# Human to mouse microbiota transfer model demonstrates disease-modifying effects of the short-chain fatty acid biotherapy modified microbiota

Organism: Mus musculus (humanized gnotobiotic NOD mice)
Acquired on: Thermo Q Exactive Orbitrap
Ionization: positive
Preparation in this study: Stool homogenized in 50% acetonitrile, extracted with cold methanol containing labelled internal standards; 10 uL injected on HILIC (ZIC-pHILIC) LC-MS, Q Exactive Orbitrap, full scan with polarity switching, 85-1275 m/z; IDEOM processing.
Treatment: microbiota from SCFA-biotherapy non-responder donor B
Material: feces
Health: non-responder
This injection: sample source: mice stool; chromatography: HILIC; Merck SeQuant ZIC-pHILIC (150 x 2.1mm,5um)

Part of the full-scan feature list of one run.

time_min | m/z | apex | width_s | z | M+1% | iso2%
10.86 | 483.219 | 1.9e6 | 17 | - | - | -
10.86 | 148.040 | 1.3e6 | 12 | - | - | -
10.86 | 537.170 | 1.3e6 | 11 | - | - | -
10.86 | 184.097 | 1.1e6 | 15 | - | - | -
10.86 | 342.156 | 1.0e6 | 14 | - | - | -
10.86 | 249.110 | 9.9e5 | 12 | - | - | -
10.88 | 175.079 | 3.4e6 | 15 | - | - | -
10.88 | 214.119 | 2.5e6 | 16 | - | - | -
10.88 | 390.128 | 2.4e6 | 17 | - | - | -
10.88 | 324.112 | 2.3e6 | 15 | - | - | -
10.88 | 260.103 | 1.0e6 | 14 | - | - | -
10.88 | 499.127 | 1.0e6 | 6 | - | - | -
10.89 | 217.119 | 5.0e6 | 38 | - | - | -
10.89 | 227.128 | 3.8e6 | 18 | - | - | -
10.89 | 290.087 | 2.6e6 | 15 | - | - | -
10.89 | 244.155 | 2.1e6 | 15 | - | - | -
10.89 | 429.174 | 2.0e6 | 17 | - | - | -
10.89 | 349.152 | 1.7e6 | 10 | - | - | -
10.89 | 271.081 | 1.7e6 | 25 | - | - | -
10.89 | 406.172 | 1.6e6 | 12 | - | - | -
10.89 | 138.043 | 1.5e6 | 12 | - | - | -
10.89 | 225.123 | 1.4e6 | 29 | - | - | -
10.89 | 328.139 | 1.2e6 | 19 | - | - | -
10.89 | 305.150 | 1.1e6 | 16 | - | - | -
10.91 | 205.119 | 2.2e6 | 18 | - | - | -
10.91 | 202.119 | 2.0e6 | 25 | - | - | -
10.91 | 288.144 | 1.7e6 | 20 | - | - | -
10.91 | 159.063 | 1.5e6 | 11 | - | - | -
10.92 | 196.109 | 3.6e6 | 16 | - | - | -
10.92 | 201.088 | 1.9e6 | 29 | - | - | -
10.92 | 208.077 | 1.5e6 | 7 | - | - | -
10.92 | 278.113 | 1.4e6 | 14 | - | - | -
10.92 | 222.088 | 1.2e6 | 19 | - | - | -
10.92 | 353.133 | 9.9e5 | 22 | - | - | -
10.94 | 295.142 | 4.0e6 | 15 | - | - | -
10.94 | 225.099 | 3.8e6 | 16 | - | - | -
10.94 | 324.130 | 1.8e6 | 86 | - | - | -
10.95 | 319.150 | 2.9e6 | 17 | - | - | -
10.95 | 340.159 | 2.6e6 | 25 | - | - | -
10.95 | 421.159 | 2.5e6 | 22 | - | - | -
10.95 | 334.176 | 1.7e6 | 15 | - | - | -
10.95 | 218.114 | 1.6e6 | 35 | - | - | -
10.95 | 219.088 | 1.4e6 | 20 | - | - | -
10.95 | 359.241 | 1.3e6 | 74 | - | - | -
10.95 | 266.089 | 1.3e6 | 24 | - | - | -
10.95 | 348.156 | 1.2e6 | 15 | - | - | -
10.95 | 415.182 | 1.0e6 | 19 | - | - | -
10.97 | 384.189 | 1.9e6 | 17 | - | - | -
10.97 | 436.193 | 1.9e6 | 41 | - | - | -
10.97 | 304.176 | 1.2e6 | 19 | - | - | -
10.98 | 281.113 | 4.4e6 | 18 | - | - | -
10.98 | 214.108 | 3.0e6 | 24 | - | - | -
10.98 | 148.061 | 2.0e6 | 17 | - | - | -
11.00 | 400.181 | 3.4e6 | 20 | - | - | -
11.00 | 227.114 | 2.1e6 | 19 | - | - | -
11.00 | 430.177 | 1.2e6 | 15 | - | - | -
11.00 | 323.161 | 1.0e6 | 27 | - | - | -
11.01 | 176.129 | 3.8e6 | 21 | - | - | -
11.01 | 265.105 | 3.6e6 | 15 | - | - | -
11.01 | 241.107 | 2.2e6 | 25 | - | - | -
11.01 | 172.072 | 1.1e6 | 21 | - | - | -
11.03 | 228.098 | 2.9e6 | 22 | - | - | -
11.03 | 440.209 | 1.1e6 | 15 | - | - | -
11.03 | 311.160 | 1.1e6 | 27 | - | - | -
11.03 | 236.067 | 1.0e6 | 16 | - | - | -
11.04 | 225.112 | 2.8e6 | 15 | - | - | -
11.04 | 374.218 | 1.9e6 | 10 | - | - | -
11.04 | 179.107 | 1.9e6 | 11 | - | - | -
11.04 | 278.089 | 1.6e6 | 18 | - | - | -
11.04 | 223.095 | 1.3e6 | 23 | - | - | -
11.04 | 375.224 | 1.3e6 | 20 | - | - | -
11.04 | 297.181 | 1.2e6 | 15 | - | - | -
11.04 | 381.164 | 1.0e6 | 39 | - | - | -
11.06 | 216.087 | 4.4e6 | 30 | - | - | -
11.06 | 236.093 | 2.8e6 | 23 | - | - | -
11.06 | 213.087 | 2.3e6 | 25 | - | - | -
11.06 | 178.072 | 2.0e6 | 19 | - | - | -
11.06 | 300.145 | 1.6e6 | 36 | - | - | -
11.06 | 92.110 | 1.2e6 | 12 | - | - | -
11.06 | 161.079 | 1.2e6 | 13 | - | - | -
11.06 | 341.133 | 9.9e5 | 10 | - | - | -
11.07 | 282.108 | 2.2e6 | 25 | - | - | -
11.07 | 387.189 | 1.5e6 | 25 | 1 | 36 | -
11.07 | 205.057 | 1.5e6 | 16 | - | - | -
11.07 | 322.178 | 1.1e6 | 14 | - | - | -
11.07 | 403.207 | 1.1e6 | 11 | - | - | -
11.09 | 127.039 | 1.9e6 | 69 | - | - | -
11.09 | 100.076 | 1.8e6 | 19 | - | - | -
11.09 | 162.090 | 1.3e6 | 14 | - | - | -
11.09 | 140.069 | 1.1e6 | 19 | - | - | -
11.09 | 315.155 | 1.1e6 | 37 | - | - | -
11.10 | 269.112 | 2.7e6 | 46 | - | - | -
11.10 | 289.092 | 2.3e6 | 69 | - | - | -
11.10 | 359.145 | 1.8e6 | 26 | - | - | -
11.10 | 187.072 | 1.6e6 | 15 | - | - | -
11.10 | 412.147 | 1.5e6 | 32 | - | - | -
11.10 | 150.090 | 1.3e6 | 13 | - | - | -
11.10 | 180.116 | 1.2e6 | 15 | - | - | -
11.10 | 291.106 | 1.2e6 | 47 | - | - | -
11.12 | 178.108 | 4.2e6 | 26 | - | - | -
